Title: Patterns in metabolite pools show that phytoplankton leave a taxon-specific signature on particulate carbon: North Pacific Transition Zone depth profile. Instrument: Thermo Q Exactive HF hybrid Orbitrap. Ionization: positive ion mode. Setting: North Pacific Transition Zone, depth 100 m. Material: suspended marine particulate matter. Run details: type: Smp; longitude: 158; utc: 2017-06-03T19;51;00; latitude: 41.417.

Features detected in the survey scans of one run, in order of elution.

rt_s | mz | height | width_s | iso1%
206 | 213.094 | 1.0e5 | 14 | -
206 | 121.076 | 2.5e4 | 10 | -
206 | 240.123 | 3.4e4 | 32 | -
206 | 181.134 | 2.9e4 | 36 | -
206 | 192.138 | 2.9e4 | 11 | -
206 | 226.108 | 2.9e4 | 30 | -
206 | 101.060 | 2.5e4 | 9 | -
207 | 100.059 | 3.4e4 | 33 | -
207 | 406.203 | 2.9e4 | 10 | -
207 | 251.985 | 2.5e4 | 15 | -
208 | 169.108 | 2.9e4 | 19 | -
208 | 186.113 | 2.6e4 | 17 | -
208 | 158.097 | 2.5e4 | 10 | -
208 | 197.129 | 2.5e4 | 13 | -
209 | 315.158 | 2.7e4 | 12 | -
209 | 140.071 | 2.7e4 | 16 | -
209 | 456.657 | 2.5e4 | 9 | -
210 | 335.978 | 3.8e4 | 43 | -
210 | 421.233 | 3.3e4 | 5 | -
210 | 166.109 | 3.0e4 | 17 | -
210 | 193.002 | 3.0e4 | 29 | -
210 | 154.061 | 2.5e4 | 10 | -
211 | 173.100 | 8.5e4 | 14 | -
211 | 226.180 | 2.8e4 | 14 | -
211 | 154.086 | 2.7e4 | 15 | -
212 | 176.093 | 3.7e4 | 43 | -
212 | 199.144 | 3.1e4 | 40 | -
212 | 316.285 | 2.9e4 | 8 | -
212 | 144.077 | 2.6e4 | 14 | -
214 | 272.150 | 2.7e4 | 6 | -
216 | 136.062 | 4.7e4 | 31 | -
216 | 184.108 | 2.4e4 | 13 | -
217 | 203.129 | 3.2e4 | 17 | -
217 | 98.080 | 2.8e4 | 21 | -
217 | 178.986 | 2.4e4 | 11 | -
217 | 116.071 | 1.1e5 | 25 | -
217 | 252.109 | 9.5e4 | 19 | -
217 | 174.106 | 3.6e4 | 8 | -
217 | 551.709 | 3.5e4 | 25 | -
217 | 168.102 | 3.1e4 | 11 | -
217 | 165.139 | 3.1e4 | 37 | -
217 | 180.159 | 3.1e4 | 7 | -
217 | 106.066 | 3.0e4 | 13 | -
217 | 114.055 | 2.8e4 | 8 | -
217 | 328.202 | 2.5e4 | 7 | -
217 | 233.140 | 2.4e4 | 6 | -
218 | 362.067 | 2.8e4 | 33 | -
220 | 242.284 | 3.7e4 | 79 | -
220 | 139.988 | 2.5e4 | 23 | -
221 | 353.353 | 3.6e4 | 90 | -
221 | 107.050 | 3.3e4 | 86 | -
221 | 274.151 | 3.2e4 | 12 | -
221 | 327.337 | 3.2e4 | 14 | -
221 | 263.175 | 3.1e4 | 14 | -
221 | 313.044 | 2.8e4 | 35 | -
222 | 97.084 | 1.1e5 | 7 | -
222 | 170.078 | 6.8e4 | 5 | -
222 | 189.095 | 6.3e4 | 5 | -
222 | 281.888 | 2.9e4 | 8 | -
222 | 145.097 | 2.7e4 | 18 | -
222 | 406.203 | 2.6e4 | 10 | -
222 | 169.134 | 2.3e4 | 6 | -
223 | 456.156 | 6.7e4 | 75 | -
223 | 152.067 | 4.8e4 | 5 | -
223 | 221.105 | 4.6e4 | 25 | -
223 | 216.086 | 3.7e4 | 5 | -
223 | 210.076 | 3.5e4 | 18 | -
223 | 183.113 | 3.3e4 | 49 | -
223 | 166.109 | 3.0e4 | 11 | -
223 | 161.082 | 2.9e4 | 8 | -
224 | 121.076 | 3.6e4 | 15 | -
224 | 113.084 | 3.3e4 | 21 | -
224 | 225.123 | 3.2e4 | 48 | -
225 | 423.120 | 3.1e4 | 37 | -
225 | 188.128 | 2.6e4 | 11 | -
225 | 215.129 | 2.5e4 | 11 | -
226 | 240.171 | 3.3e4 | 59 | -
226 | 218.139 | 2.9e4 | 17 | -
227 | 244.264 | 4.0e4 | 128 | -
227 | 194.093 | 3.7e4 | 120 | -
227 | 199.049 | 3.4e4 | 22 | -
227 | 302.223 | 3.1e4 | 20 | -
227 | 98.080 | 2.9e4 | 40 | -
228 | 421.233 | 2.7e4 | 11 | -
228 | 210.124 | 2.6e4 | 12 | -
228 | 315.301 | 1.5e5 | 15 | 18
228 | 93.045 | 8.0e4 | 34 | -
228 | 484.057 | 3.7e4 | 23 | -
228 | 253.059 | 3.1e4 | 28 | -
228 | 283.165 | 3.0e4 | 9 | -
228 | 297.290 | 2.9e4 | 6 | -
228 | 245.165 | 2.8e4 | 6 | -
228 | 190.134 | 2.7e4 | 22 | -
229 | 195.124 | 6.6e4 | 211 | -
229 | 422.184 | 4.1e4 | 91 | -
229 | 366.210 | 3.3e4 | 17 | -
229 | 167.101 | 3.0e4 | 44 | -
229 | 188.118 | 3.0e4 | 9 | -
229 | 259.148 | 2.8e4 | 16 | -
229 | 233.140 | 2.8e4 | 27 | -
